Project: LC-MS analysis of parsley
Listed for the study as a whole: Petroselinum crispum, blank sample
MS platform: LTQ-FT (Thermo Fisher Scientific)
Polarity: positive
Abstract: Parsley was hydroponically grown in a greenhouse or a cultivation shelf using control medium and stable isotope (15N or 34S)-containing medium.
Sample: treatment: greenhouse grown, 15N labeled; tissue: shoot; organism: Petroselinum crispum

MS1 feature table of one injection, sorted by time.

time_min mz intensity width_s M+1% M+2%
102.33 752.4504 5.7e4 17 42 -
102.33 581.5962 5.5e4 21 - -
102.33 624.3627 5.1e4 14 30 -
102.33 526.2096 5.1e4 10 - -
102.33 620.3996 4.8e4 14 41 20
102.33 650.0182 4.8e4 9 - -
102.33 641.3092 4.4e4 16 - -
102.33 662.3809 3.7e4 12 30 -
102.33 736.6873 3.3e4 16 - -
102.33 634.3665 2.7e4 12 24 -
102.33 625.3426 2.4e4 12 38 -
102.33 621.3972 2.2e4 14 29 -
102.36 673.3973 1.1e5 9 27 -
102.36 124.0765 5.0e4 10 - -
102.36 441.2525 4.4e4 12 - -
102.36 661.3968 4.3e4 12 - -
102.36 642.2827 4.3e4 14 - -
102.36 623.2336 2.9e4 12 - -
102.39 620.3946 5.3e4 15 42 60
102.39 581.6146 5.1e4 17 - -
102.39 526.2245 4.6e4 15 - -
102.39 1105.0363 3.7e4 10 - -
102.39 617.5276 2.5e4 14 - -
102.39 645.2927 2.5e4 12 - -
102.39 620.4134 2.4e4 14 45 27
102.39 620.4262 2.3e4 15 42 -
102.42 643.5902 2.6e4 34 51 -
102.45 1030.6277 5.0e4 11 49 20
102.45 442.0165 2.2e4 27 - -
102.47 680.4833 5.9e4 11 49 -
102.47 650.0156 3.6e4 8 - -
102.52 867.5505 2.7e4 13 - -
102.55 708.4230 1.1e5 15 28 -
102.55 581.3159 3.7e4 7 19 -
102.55 576.3724 3.3e4 14 32 -
102.55 553.2966 2.9e4 17 46 -
102.55 552.5483 2.3e4 17 - -
102.58 577.3589 9.4e4 14 15 -
102.58 559.3169 6.3e4 12 30 -
102.58 729.3528 5.7e4 13 41 -
